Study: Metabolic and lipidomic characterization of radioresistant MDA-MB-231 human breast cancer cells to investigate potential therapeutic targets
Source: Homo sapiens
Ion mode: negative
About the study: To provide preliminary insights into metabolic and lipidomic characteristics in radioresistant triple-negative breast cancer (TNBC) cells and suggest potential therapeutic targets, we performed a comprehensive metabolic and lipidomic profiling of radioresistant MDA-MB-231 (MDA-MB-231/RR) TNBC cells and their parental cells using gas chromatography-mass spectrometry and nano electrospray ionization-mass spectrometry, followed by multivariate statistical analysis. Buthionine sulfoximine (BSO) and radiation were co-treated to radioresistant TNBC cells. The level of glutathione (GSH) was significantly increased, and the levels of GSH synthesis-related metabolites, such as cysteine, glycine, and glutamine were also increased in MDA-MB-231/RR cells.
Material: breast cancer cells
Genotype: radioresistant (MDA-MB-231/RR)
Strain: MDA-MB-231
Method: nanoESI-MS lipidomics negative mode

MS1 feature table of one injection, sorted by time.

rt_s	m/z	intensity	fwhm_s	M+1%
72	549.1	2.9e3	7	-
72	883.6	2.7e3	4	-
72	580.2	4.5e3	9	59
72	835.6	4.1e3	10	45
72	1065.6	3.1e3	12	-
72	835.1	2.9e3	2	-
72	1014.5	2.8e3	6	-
72	595.3	5.6e3	2	-
72	630.9	4.1e3	6	-
72	576.3	3.9e3	4	-
72	634.2	3.4e3	4	-
72	567.8	3.3e3	1	-
72	533.2	3.3e3	7	-
72	1038.7	2.9e3	6	-
72	819.1	2.6e3	4	-
72	616.0	6.9e3	6	-
72	567.1	5.7e3	9	-
72	887.6	5.3e3	15	-
72	509.4	4.5e3	2	-
72	552.2	4.4e3	8	-
72	632.5	4.2e3	21	-
72	550.2	3.9e3	7	-
72	510.3	3.7e3	4	-
72	613.5	3.5e3	6	-
72	534.2	3.4e3	5	-
72	864.6	3.4e3	8	56
72	640.1	2.8e3	3	-
72	641.9	2.6e3	10	59
73	609.0	6.6e3	3	-
73	613.1	5.6e3	4	-
73	592.2	5.5e3	6	-
73	1069.5	3.0e3	2	-
73	633.8	2.9e3	8	-
73	626.2	2.8e3	10	-
73	556.9	5.3e3	2	-
73	758.0	5.1e3	12	-
73	831.6	3.2e3	8	-
73	1065.0	3.0e3	6	-
73	886.3	3.0e3	1	-
73	693.5	2.8e3	5	-
73	1060.6	2.5e3	9	86
73	776.6	4.4e3	4	-
73	552.2	3.7e3	8	-
73	888.7	3.2e3	7	-
73	746.5	3.1e3	4	-
73	641.1	2.7e3	4	-
73	790.4	5.3e3	10	48
73	1040.9	3.0e3	5	-
73	593.0	2.8e3	2	-
73	720.6	2.8e3	4	-
73	831.0	2.5e3	6	-
73	750.6	3.8e3	7	-
73	1067.5	3.4e3	1	-
73	861.7	3.2e3	4	-
73	1053.5	3.0e3	1	-
73	887.8	3.7e3	1	-
73	774.6	3.3e3	3	-
73	832.3	2.8e3	2	-
73	1063.2	2.5e3	2	-
73	863.7	4.9e3	6	-
73	718.8	4.9e3	2	-
73	592.5	3.4e3	3	-
73	744.6	2.8e3	16	-
73	605.9	2.7e3	3	-
73	642.2	2.6e3	4	-
74	614.2	4.0e3	6	-
74	809.8	3.5e3	14	-
74	819.4	3.3e3	4	-
74	605.0	3.1e3	13	-
74	883.5	2.8e3	3	-
74	757.5	2.8e3	4	-
74	1012.6	2.8e3	7	-
74	607.1	6.4e3	5	-
74	577.4	3.1e3	4	-
74	559.8	4.8e3	14	-
74	632.0	4.1e3	7	-
74	593.3	3.6e3	6	-
74	722.6	3.4e3	6	-
74	600.1	3.4e3	10	-
74	510.0	3.3e3	12	-
74	831.4	3.1e3	1	-
74	761.4	5.9e3	5	-
74	569.2	3.4e3	9	-
74	1039.3	2.9e3	4	-
74	595.0	4.7e3	3	-
74	576.1	4.3e3	4	-
74	511.1	4.0e3	1	-
74	749.6	3.7e3	4	-
74	778.5	2.6e3	2	-
74	606.0	3.5e3	5	-
74	617.2	3.4e3	5	-
74	835.8	3.3e3	3	-
74	622.1	2.5e3	6	-
74	761.2	5.8e3	11	68
74	616.5	5.3e3	2	-
74	721.6	4.1e3	5	-
74	1068.4	3.7e3	8	-
74	758.9	2.8e3	3	-
74	764.5	2.8e3	4	-
74	626.4	2.7e3	5	-
74	1059.4	2.6e3	1	-
74	534.1	3.6e3	8	-
75	807.5	6.7e3	18	-
75	567.2	5.3e3	9	-
75	833.8	3.3e3	6	-
75	783.4	3.1e3	3	-
75	618.2	2.9e3	8	-
75	1042.9	2.6e3	5	-
75	610.6	6.6e3	10	-
75	833.7	3.6e3	15	-
75	836.6	3.4e3	6	-
75	774.5	3.3e3	5	-
75	719.6	3.3e3	3	-
75	507.2	2.6e3	6	-
75	1030.3	2.6e3	1	65
75	509.1	6.0e3	6	-
75	534.3	4.4e3	2	-
75	1086.5	2.8e3	8	-
75	722.5	2.8e3	3	-
75	1037.4	2.6e3	4	-
75	748.6	6.1e3	8	-
75	578.1	5.9e3	10	-
75	1067.7	4.0e3	2	74
75	863.4	3.0e3	1	-
75	1040.6	2.9e3	6	-
75	587.8	6.3e3	10	-
75	775.6	4.4e3	8	67
75	567.6	3.3e3	2	-
75	832.1	3.0e3	20	-
75	1064.6	2.7e3	15	-
75	719.6	3.9e3	8	-
75	539.1	7.0e3	9	-
75	606.9	7.0e3	14	-
75	886.6	6.4e3	4	85
75	758.2	4.5e3	15	-
75	614.1	4.2e3	5	-
75	749.6	3.0e3	4	-
75	832.2	2.9e3	3	-
76	511.0	5.0e3	3	-
76	592.1	4.6e3	6	-
76	590.1	4.1e3	5	-
76	551.3	3.5e3	3	-
76	1069.0	3.3e3	3	58
76	600.0	3.3e3	2	60
76	615.3	3.1e3	4	-
76	746.6	3.0e3	5	-
76	773.6	2.7e3	7	-
76	556.7	4.5e3	3	-
76	613.5	4.4e3	5	-
76	595.6	4.4e3	4	-
76	863.8	4.2e3	2	-
76	634.1	3.4e3	7	-
76	577.4	3.3e3	3	-
76	510.0	2.9e3	4	-
76	818.5	5.6e3	7	-
76	642.2	2.7e3	6	-
76	721.6	5.5e3	1	-
76	761.8	4.3e3	3	-
76	589.1	4.2e3	4	-
76	820.5	2.7e3	7	-
76	585.7	7.0e3	1	-
76	607.5	4.5e3	7	-
76	578.6	3.8e3	5	-
76	593.3	3.3e3	3	-
76	578.1	5.9e3	7	60
76	835.2	3.1e3	2	-
76	606.7	5.7e3	2	-
76	588.3	4.4e3	4	-
76	1065.5	3.7e3	3	-
76	833.5	3.7e3	7	-
76	861.8	3.2e3	3	74
76	1038.9	2.7e3	8	-
76	1086.8	2.6e3	5	-
76	718.6	5.4e3	14	-
76	560.3	4.2e3	6	-
76	1063.5	3.4e3	1	-
76	1041.8	2.8e3	12	-
77	560.5	4.7e3	4	-
77	598.0	3.2e3	6	-
77	597.9	3.2e3	10	-
77	1062.5	2.8e3	6	-
77	757.5	2.8e3	3	-
77	588.3	3.8e3	1	-
77	617.1	3.2e3	9	-
77	549.9	3.2e3	3	-
77	569.3	3.1e3	8	-
77	599.3	2.9e3	15	-
77	566.6	6.7e3	3	47
77	539.1	6.6e3	7	-
77	790.4	4.9e3	9	-
77	593.6	4.0e3	1	-
77	1062.5	2.9e3	13	-
77	861.6	2.9e3	6	82
77	834.8	2.9e3	3	-
77	612.1	6.8e3	9	-
77	805.6	4.5e3	13	-
77	819.7	2.5e3	2	-
77	1038.0	2.5e3	4	-
77	611.8	4.9e3	1	-
77	784.9	4.7e3	7	-
77	810.6	3.1e3	5	-
77	837.6	2.7e3	6	77
77	789.1	5.7e3	4	-
77	534.4	5.0e3	4	-
77	819.5	3.8e3	6	-
77	581.3	3.7e3	2	-
77	539.9	3.5e3	5	-
77	1064.7	3.1e3	14	90
77	1066.8	3.1e3	4	-
77	1088.0	3.0e3	2	-
77	560.1	4.3e3	4	-
77	759.5	3.9e3	1	-
77	1066.8	3.6e3	23	-
77	1064.5	2.8e3	10	98
77	883.4	2.8e3	2	57
77	613.0	5.6e3	6	-
77	590.3	5.2e3	2	-
77	538.1	5.2e3	14	-
77	606.3	5.2e3	5	-
77	616.3	5.1e3	1	-
77	766.4	3.5e3	2	-
77	533.1	3.3e3	10	-
77	888.6	3.2e3	4	-
77	1039.7	2.8e3	2	-
77	830.8	2.7e3	9	-
77	832.4	2.6e3	3	-
78	595.2	6.1e3	6	-
78	762.4	3.3e3	5	-
78	558.4	6.0e3	7	-
78	611.5	4.9e3	3	-
78	508.9	4.6e3	5	-
78	809.8	4.0e3	15	-
78	616.9	3.4e3	8	-
78	722.6	3.3e3	4	-
78	746.6	2.9e3	5	-
78	613.9	5.1e3	4	-
78	616.4	4.8e3	2	43
78	592.2	4.7e3	4	-
78	836.5	4.3e3	3	-
78	805.3	4.1e3	7	-
78	775.6	3.6e3	6	-
78	605.9	3.1e3	6	-
78	789.7	5.3e3	3	-
78	559.5	5.1e3	6	-
78	631.0	3.9e3	10	-
78	633.1	3.6e3	8	-
78	835.3	3.5e3	3	-
78	1039.7	3.1e3	5	-
78	1059.5	2.9e3	2	-
78	640.4	2.6e3	1	-
78	635.0	2.5e3	6	-
78	560.7	6.8e3	2	-
78	610.2	6.8e3	4	-
78	608.6	6.8e3	3	-
78	608.2	6.4e3	15	-
78	608.0	6.0e3	4	-
78	612.6	4.2e3	1	-
78	540.1	3.8e3	15	-
78	613.5	3.7e3	3	-
78	533.2	3.0e3	5	-
78	616.0	6.4e3	3	-
78	887.8	3.2e3	2	-
78	1041.5	2.6e3	2	-
78	576.9	2.6e3	6	-
78	804.6	2.5e3	13	-
78	784.1	4.3e3	11	-
78	759.2	4.2e3	7	-
78	606.3	4.1e3	9	-
78	593.3	3.7e3	3	-
78	1067.2	3.4e3	5	-
78	600.0	3.2e3	12	-
78	624.3	2.7e3	7	-
78	648.2	2.6e3	4	-
78	551.1	4.0e3	12	-
78	810.2	3.5e3	3	-
78	749.6	3.1e3	3	-
78	863.9	2.8e3	1	-
78	1069.7	2.8e3	5	64
78	624.1	2.8e3	8	-
78	844.5	2.7e3	6	71
79	509.2	6.4e3	7	-
79	568.1	5.6e3	10	-
79	550.2	4.3e3	8	-
79	750.6	3.8e3	8	-
79	819.5	3.5e3	1	-
79	556.2	3.2e3	3	-
79	864.7	2.8e3	7	-
79	1088.5	2.7e3	5	88
79	551.3	3.4e3	2	-
79	791.5	2.9e3	6	-
79	534.1	2.9e3	1	-
79	745.6	2.7e3	7	-
79	559.9	5.0e3	13	-
79	719.6	4.3e3	6	-
79	540.2	3.8e3	16	-
79	1040.5	3.5e3	2	-
79	550.6	3.2e3	1	-
79	774.6	3.2e3	5	-
79	510.7	3.7e3	1	-
79	1069.1	3.4e3	2	-
79	1063.1	3.1e3	2	-
79	1030.8	2.9e3	2	57
79	790.8	2.7e3	1	-
79	556.6	5.1e3	3	-
79	806.6	4.3e3	1	-
79	601.0	2.9e3	12	-
79	862.6	2.6e3	6	-
79	511.1	5.4e3	9	-
79	1088.8	2.7e3	4	-
79	761.1	6.0e3	18	-
79	886.6	5.4e3	8	-
79	549.7	3.4e3	4	-
80	748.6	6.1e3	8	-
80	596.3	5.8e3	6	-
80	613.0	5.6e3	11	-
80	582.1	5.0e3	4	-
80	1067.6	4.4e3	6	54
80	766.6	3.7e3	3	73
80	792.5	2.9e3	5	-
80	1065.0	2.9e3	7	-
80	1042.9	2.6e3	1	-
80	834.5	4.1e3	7	-
80	579.1	3.4e3	9	-
80	618.0	3.3e3	11	-
80	614.5	3.1e3	4	-
80	831.7	2.9e3	6	-
80	616.0	6.5e3	2	-
80	718.7	5.8e3	5	-
80	557.1	5.3e3	8	-
80	818.4	5.8e3	7	-
80	721.6	2.9e3	5	-
80	1013.6	2.7e3	5	-
80	538.3	5.5e3	6	-
80	784.1	4.5e3	14	-
80	576.1	4.1e3	5	-
80	1014.7	2.9e3	3	-
80	820.4	2.9e3	12	-
80	612.5	5.3e3	7	-
80	590.1	4.0e3	6	-
80	630.5	3.8e3	2	-
80	745.8	3.6e3	4	-
80	618.1	3.4e3	5	58
80	776.6	3.3e3	5	-
80	552.2	4.1e3	5	-
80	1066.7	3.7e3	3	-
81	819.4	3.7e3	6	-
81	888.7	3.4e3	4	-
81	613.9	4.2e3	11	-
81	640.1	2.8e3	12	-
81	832.9	2.8e3	7	-
81	641.1	2.6e3	6	-
81	608.3	6.7e3	9	-
81	558.2	4.4e3	1	-
81	576.1	3.8e3	7	-
81	591.1	3.4e3	11	-
81	1040.6	3.0e3	7	-
81	581.9	2.8e3	1	-
81	1039.2	2.6e3	6	-
81	582.4	6.4e3	11	-
81	613.2	4.7e3	6	-
81	631.1	3.9e3	3	-
81	722.7	2.9e3	1	-
81	764.5	2.8e3	8	-
81	762.7	2.6e3	2	-
81	632.2	4.1e3	8	-
81	593.3	3.5e3	4	-
81	751.6	2.7e3	6	-
81	587.8	5.6e3	7	-
81	600.1	4.2e3	9	-
81	593.6	3.6e3	2	-
81	1040.1	2.9e3	4	-
81	838.6	2.6e3	3	-
81	626.3	3.3e3	7	-
81	887.4	3.2e3	1	-
81	578.1	6.7e3	8	-
81	595.9	4.4e3	6	-
81	722.5	3.2e3	3	-
81	628.2	2.5e3	7	-
82	615.9	6.5e3	4	-
82	806.9	5.1e3	10	-
82	612.0	4.8e3	3	-
82	789.9	4.2e3	2	-
82	750.6	4.1e3	3	-
82	790.7	3.6e3	1	59
82	844.5	2.6e3	5	-
82	806.9	4.6e3	9	-
82	835.6	3.8e3	4	-
82	576.3	3.4e3	2	-
82	613.7	3.2e3	2	-
82	774.5	2.9e3	3	-
82	1037.6	2.6e3	11	-
82	510.6	2.6e3	2	-
82	748.7	4.2e3	1	-
82	720.6	2.6e3	3	-
82	608.6	5.7e3	1	-
82	789.1	4.6e3	1	-
82	790.5	4.4e3	2	48
82	640.0	2.9e3	11	-
82	806.4	4.0e3	12	-
82	766.5	3.3e3	3	-
